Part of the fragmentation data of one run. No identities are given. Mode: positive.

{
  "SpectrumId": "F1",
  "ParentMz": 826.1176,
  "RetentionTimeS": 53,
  "mzs": [622.0285,188.0707,623.0321,205.0976,203.1402,189.0742],
  "intensities": [100,25,16,10,8,4]
}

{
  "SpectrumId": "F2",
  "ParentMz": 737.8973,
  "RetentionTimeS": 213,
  "mzs": [215.1391,737.9017,211.1444,567.3458,630.8375,183.1486,216.1454,568.3438,621.8323,587.8143,303.1845,70.0679,302.1708,587.3110,339.2437,631.3354,449.2173,622.3322],
  "intensities": [100,56,18,16,13,12,9,9,8,8,7,7,7,6,6,6,6,5]
}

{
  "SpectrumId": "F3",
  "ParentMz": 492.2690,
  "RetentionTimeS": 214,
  "mzs": [183.1510,215.1415,235.1190,211.1449,110.0720,70.0661,330.6987,454.2711,449.2154,129.1037,331.1985,207.1242,334.1888,169.1348,184.1540,392.2163,209.1369,166.0616,86.0976,237.1317,387.2384,451.7433,455.2761,352.1595,350.1435,197.1306,450.2307,84.0823],
  "intensities": [100,80,61,42,36,35,28,26,25,24,21,21,21,19,18,15,14,14,12,12,12,12,11,10,10,9,9,9]
}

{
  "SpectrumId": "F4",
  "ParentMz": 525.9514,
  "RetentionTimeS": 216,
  "mzs": [215.1389,187.1448,235.1202,183.1494,454.2640,216.1424,449.2152,330.6966,110.0713,129.1022,211.1426,70.0665,166.0635,345.1931,344.6958,209.1419,142.1153,495.2611,207.1253,188.1477,521.7675,495.7593,244.1277,451.7490,334.1882,169.1363,380.2307,516.7691],
  "intensities": [100,85,46,25,19,15,15,14,14,12,11,10,9,9,9,9,9,9,8,7,7,7,6,6,6,6,6,6]
}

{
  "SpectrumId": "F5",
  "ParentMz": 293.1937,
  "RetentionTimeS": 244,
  "mzs": [230.1062,248.1181,212.0947,72.0817,194.0858,207.0900,257.1154,231.1099,202.1280,189.0830,138.1262,193.0760,249.1189,239.1067,175.0640,171.0715,211.1270,133.0181,213.0973,157.0549,158.0508],
  "intensities": [100,78,62,18,17,15,12,11,10,9,9,9,8,7,7,6,6,6,6,6,5]
}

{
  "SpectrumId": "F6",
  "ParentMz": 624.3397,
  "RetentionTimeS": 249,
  "mzs": [622.0270,540.0043,477.9869],
  "intensities": [100,11,4]
}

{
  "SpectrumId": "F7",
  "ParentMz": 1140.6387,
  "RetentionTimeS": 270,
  "mzs": [1140.6401,831.4485,832.4362,951.5718,529.2770,430.2089,739.4155,1123.6248,838.4781,839.4810,530.2776,642.3600,316.1642,478.3112,810.4767],
  "intensities": [100,14,13,11,10,8,8,8,7,7,7,6,6,4,4]
}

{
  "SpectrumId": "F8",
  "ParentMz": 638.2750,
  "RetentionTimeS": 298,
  "mzs": [177.0331,179.0485,308.0914,285.1843,306.0747,233.0591,317.1568,130.0501,162.0211,592.2672,231.0434,288.0659,131.0465,283.1689,286.1882,593.2686,178.0349,638.2689,149.0386,173.0924,517.2372],
  "intensities": [100,52,46,29,20,20,16,16,15,14,13,11,9,9,8,8,8,6,5,5,4]
}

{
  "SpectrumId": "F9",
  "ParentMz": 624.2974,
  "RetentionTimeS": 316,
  "mzs": [622.0294,540.0065,477.9909,558.0167],
  "intensities": [100,13,5,5]
}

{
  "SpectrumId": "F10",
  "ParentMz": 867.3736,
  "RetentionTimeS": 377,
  "mzs": [453.1674,454.1696,455.1703],
  "intensities": [100,26,11]
}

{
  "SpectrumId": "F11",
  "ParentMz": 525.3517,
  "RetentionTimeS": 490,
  "mzs": [525.3499,273.1862],
  "intensities": [100,5]
}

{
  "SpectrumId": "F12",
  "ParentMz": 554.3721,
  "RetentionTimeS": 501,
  "mzs": [554.3732,299.1972,300.1976],
  "intensities": [100,29,7]
}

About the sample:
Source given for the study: food metagenome
Mass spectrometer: maXis
Study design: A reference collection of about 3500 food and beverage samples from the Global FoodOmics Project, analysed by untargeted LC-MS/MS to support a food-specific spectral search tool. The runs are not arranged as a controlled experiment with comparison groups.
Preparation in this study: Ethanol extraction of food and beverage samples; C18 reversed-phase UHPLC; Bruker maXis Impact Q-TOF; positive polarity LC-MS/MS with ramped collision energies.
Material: food and beverage
Extract: ethanol
Method: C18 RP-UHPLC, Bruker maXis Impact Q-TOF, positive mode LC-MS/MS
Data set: Global Foodomics dataset 3500
Keywords: food
Accession: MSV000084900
